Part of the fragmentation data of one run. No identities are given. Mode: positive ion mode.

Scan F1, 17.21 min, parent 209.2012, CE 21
[
149.0233 0.04
209.2010 1.00
]

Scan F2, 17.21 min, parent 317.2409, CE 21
[
51.0573 0.09
76.0236 0.08
80.9580 0.10
85.0268 0.08
102.1277 1.00
113.0174 0.08
230.0716 0.08
287.9776 0.09
]

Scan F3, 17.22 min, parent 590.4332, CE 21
[
102.1277 1.00
214.9016 0.16
445.1257 0.20
590.4266 0.34
]

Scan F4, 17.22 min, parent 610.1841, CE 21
[
74.0967 0.10
85.9774 0.11
229.9192 0.11
234.0366 0.12
355.0699 1.00
537.5338 0.23
610.1839 0.99
]

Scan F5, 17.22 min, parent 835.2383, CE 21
[
153.1798 0.20
172.1698 0.56
356.0706 0.16
404.9818 0.17
571.0555 0.18
591.5145 0.17
684.5944 0.21
835.2357 1.00
]

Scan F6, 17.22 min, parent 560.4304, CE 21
[
72.0150 0.74
142.9921 0.72
170.1541 1.00
234.0252 0.70
290.3366 0.93
297.9370 0.78
447.3260 0.86
]

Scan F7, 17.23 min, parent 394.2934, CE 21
[
51.0559 0.29
53.0042 0.31
57.9157 0.36
70.0699 0.32
144.0657 0.32
151.0278 0.57
195.1232 0.33
209.1174 1.00
225.2710 0.30
349.7779 0.29
]

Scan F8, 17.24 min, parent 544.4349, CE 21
[
59.9944 0.39
102.1277 0.49
167.9928 0.57
168.1922 0.42
173.0963 0.44
188.1351 0.40
227.0826 1.00
]

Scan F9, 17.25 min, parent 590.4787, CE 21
[
102.1277 1.00
136.0387 0.13
143.9787 0.12
188.7832 0.12
202.9056 0.12
532.1434 0.13
]

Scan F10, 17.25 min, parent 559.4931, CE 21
[
60.0489 0.55
136.9516 0.58
202.0656 1.00
237.1386 0.50
274.8382 0.68
352.8304 0.63
457.8130 0.57
480.8708 0.62
500.0316 0.56
]

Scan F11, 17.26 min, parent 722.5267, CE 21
[
192.1954 0.03
201.7787 0.03
360.0804 0.02
362.3525 0.03
495.2655 0.09
551.3277 0.29
605.6149 0.02
607.3903 0.31
624.8529 0.02
625.7348 0.03
648.2866 0.04
663.4532 0.34
722.5264 1.00
]

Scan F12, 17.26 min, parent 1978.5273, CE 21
[
167.1438 0.83
171.2971 0.76
185.4094 0.72
193.1729 0.84
221.8736 0.74
225.2814 0.75
250.0249 0.74
271.9091 0.77
277.8910 0.84
391.3795 0.86
534.7841 0.85
935.5714 0.83
1047.5114 0.86
1188.0259 1.00
1439.0746 0.85
]

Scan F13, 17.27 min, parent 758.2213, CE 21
[
105.9932 0.03
149.0448 0.08
184.0731 0.04
195.8749 0.04
221.0846 0.07
225.0434 0.04
239.0951 0.07
281.0511 0.18
299.0620 0.26
341.0187 0.04
344.9754 0.06
355.0705 0.11
359.0289 0.18
373.7972 0.03
415.0355 0.14
429.0892 0.10
491.2809 0.03
503.1075 0.10
758.2215 1.00
]

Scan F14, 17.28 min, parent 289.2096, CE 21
[
61.9557 0.10
66.9137 0.10
86.9458 0.11
88.1121 1.00
98.1033 0.10
136.1230 0.11
282.9135 0.11
]

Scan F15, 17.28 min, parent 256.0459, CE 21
[
125.1071 0.07
194.0092 0.50
256.0460 1.00
]

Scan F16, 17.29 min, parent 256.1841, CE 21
[
88.0756 0.01
125.1071 0.01
194.0092 0.04
256.1839 1.00
]

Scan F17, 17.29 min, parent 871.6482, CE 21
[
204.9349 0.10
209.2012 1.00
478.4876 0.09
624.8996 0.11
]

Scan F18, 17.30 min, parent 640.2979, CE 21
[
96.9101 0.14
102.1277 1.00
103.1308 0.16
161.1425 0.14
270.2540 0.15
299.3045 0.16
467.4000 0.15
]

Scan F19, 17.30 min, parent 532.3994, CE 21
[
76.9835 0.17
98.0187 0.19
128.8373 0.18
142.1226 1.00
155.8111 0.17
237.2021 0.18
516.9784 0.17
]

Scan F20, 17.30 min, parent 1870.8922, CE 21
[
223.1384 1.00
390.3508 0.80
415.7264 0.79
418.9971 0.75
424.6390 0.97
435.0449 0.74
472.5677 0.77
637.9998 0.91
1332.5457 0.90
1463.1989 0.90
1814.5515 0.94
]

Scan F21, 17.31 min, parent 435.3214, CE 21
[
119.9269 0.20
132.9144 0.20
150.8780 0.19
203.0855 1.00
251.3013 0.24
344.0789 0.19
396.7486 0.18
399.7220 0.23
435.3265 0.62
]

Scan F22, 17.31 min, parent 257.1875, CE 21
[
96.9011 0.01
194.0099 0.01
195.0123 0.03
196.0052 0.01
257.1876 1.00
]

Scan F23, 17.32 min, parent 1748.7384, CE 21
[
190.5409 0.69
218.9691 0.83
226.6906 0.71
307.7523 0.74
624.8854 1.00
763.7602 0.72
]

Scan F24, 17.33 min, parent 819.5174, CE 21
[
156.1747 1.00
639.4601 0.57
]

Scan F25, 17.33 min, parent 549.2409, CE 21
[
62.0881 0.83
74.0963 1.00
74.9902 0.68
153.0312 0.70
158.0881 0.64
245.8070 0.70
269.1522 0.78
289.1248 0.71
338.8808 0.80
413.2634 0.79
515.0208 0.76
]

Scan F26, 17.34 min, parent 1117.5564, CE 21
[
134.0697 0.76
253.7526 0.85
479.1147 0.86
488.8511 0.79
543.0832 0.78
1090.0773 1.00
]

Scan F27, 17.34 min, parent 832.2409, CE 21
[
165.9419 0.06
170.1539 0.07
170.1910 0.06
221.0846 0.09
229.0756 0.07
281.0521 0.08
299.0624 0.14
345.8100 0.06
355.0699 0.63
415.0380 0.12
495.0951 0.07
832.2380 1.00
]

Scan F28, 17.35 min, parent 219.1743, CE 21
[
48.9523 0.02
56.0159 0.02
65.9233 0.02
177.0905 0.03
219.1743 1.00
]

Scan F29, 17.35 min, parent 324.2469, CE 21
[
125.1074 0.31
188.8631 0.09
207.1856 0.57
324.2471 1.00
]

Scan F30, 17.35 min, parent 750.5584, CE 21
[
88.1120 1.00
750.5579 0.57
]

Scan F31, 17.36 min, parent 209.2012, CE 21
[
149.0233 0.04
167.0338 0.01
209.2010 1.00
]

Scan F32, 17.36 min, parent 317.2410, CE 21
[
88.0275 0.09
102.1276 1.00
165.8302 0.08
198.0939 0.09
217.8224 0.09
259.3222 0.08
304.0914 0.10
]

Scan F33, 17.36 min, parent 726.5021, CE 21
[
102.1276 1.00
229.8999 0.19
259.8347 0.23
430.2414 0.22
446.8451 0.19
556.8898 0.18
673.5596 0.22
696.3076 0.21
726.4996 0.46
]

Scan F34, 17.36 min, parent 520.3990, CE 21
[
60.9298 0.93
78.8790 0.75
293.2218 1.00
334.9972 0.88
421.5070 0.92
]

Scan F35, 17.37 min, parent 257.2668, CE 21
[
62.8954 0.01
88.0756 0.01
105.9414 0.01
195.0125 0.03
214.2709 0.01
239.9743 0.01
257.2668 1.00
]

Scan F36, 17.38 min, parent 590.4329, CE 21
[
102.1276 1.00
235.1491 0.15
237.1685 0.17
496.2482 0.12
590.4300 0.36
]

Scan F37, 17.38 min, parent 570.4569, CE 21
[
65.0897 0.20
82.8878 0.20
89.0598 0.49
94.0562 0.18
133.0859 0.36
185.9042 0.20
256.1210 0.19
343.0733 0.24
371.2257 0.38
491.3888 0.26
570.4598 1.00
]

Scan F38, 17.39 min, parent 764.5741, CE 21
[
102.1277 1.00
764.5741 0.38
]

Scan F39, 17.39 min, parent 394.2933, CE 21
[
125.9857 0.44
149.0234 0.40
150.0269 0.42
151.0277 0.84
209.1174 1.00
394.2972 0.68
]

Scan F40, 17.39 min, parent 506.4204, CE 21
[
58.2041 0.96
60.3404 0.96
62.4620 0.91
71.4889 0.97
81.2599 0.92
91.4563 0.95
101.6341 0.97
140.9227 0.88
195.3023 0.88
196.3010 0.98
249.0218 0.90
272.5805 0.96
302.4366 0.89
485.9389 1.00
]

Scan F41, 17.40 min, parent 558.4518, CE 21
[
63.0545 0.74
90.1233 0.67
94.9186 0.62
109.8676 0.70
123.1204 0.73
279.0148 0.61
324.0765 0.76
397.3318 1.00
]

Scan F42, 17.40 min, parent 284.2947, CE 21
[
284.0557 0.01
284.2946 1.00
]

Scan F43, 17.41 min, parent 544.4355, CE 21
[
71.0962 0.47
75.9196 0.52
227.0828 1.00
229.8671 0.49
494.2048 0.51
]

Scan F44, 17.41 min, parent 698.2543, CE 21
[
102.1279 0.25
149.0451 0.23
221.0851 0.30
225.0430 0.32
239.0952 0.23
295.1030 0.43
369.1208 0.27
698.2543 1.00
]

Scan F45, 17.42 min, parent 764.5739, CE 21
[
89.0911 0.12
102.1276 1.00
103.1311 0.37
139.1496 0.14
270.9100 0.15
681.8707 0.15
700.7843 0.14
728.1542 0.14
]

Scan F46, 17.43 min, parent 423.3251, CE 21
[
72.1162 0.06
76.7192 0.05
77.5566 0.05
142.7625 0.06
290.4421 0.06
338.5679 0.05
423.3253 1.00
]

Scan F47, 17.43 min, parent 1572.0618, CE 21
[
235.2049 0.68
269.5110 0.76
302.0574 0.80
342.3379 0.81
398.0419 0.71
541.9088 0.81
657.2084 0.99
889.5112 0.76
914.0482 1.00
914.3992 0.90
931.3374 0.84
]

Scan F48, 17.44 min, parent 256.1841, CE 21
[
125.1073 0.01
194.0093 0.04
256.1841 1.00
]

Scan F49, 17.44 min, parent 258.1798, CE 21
[
112.0243 0.03
116.9669 0.03
196.0045 0.06
258.1790 1.00
]

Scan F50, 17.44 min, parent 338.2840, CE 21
[
97.1012 0.08
256.2634 0.90
303.3047 0.10
321.3144 0.10
338.2862 1.00
]

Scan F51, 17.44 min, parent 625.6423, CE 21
[
88.1121 1.00
98.8807 0.14
262.1749 0.17
278.1451 0.17
300.1256 0.16
513.2562 0.27
562.2858 0.14
625.6365 0.69
]

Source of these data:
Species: Homo sapiens; human cytomegalovirus
MS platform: Thermo Orbitrap Exploris 240
Treatment: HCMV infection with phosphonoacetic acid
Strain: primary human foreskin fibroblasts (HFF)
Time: 72 hours post infection
Dose: 100 ug/mL
Material: cultured primary fibroblast cells
Method: positive mode, reversed phase C18
Data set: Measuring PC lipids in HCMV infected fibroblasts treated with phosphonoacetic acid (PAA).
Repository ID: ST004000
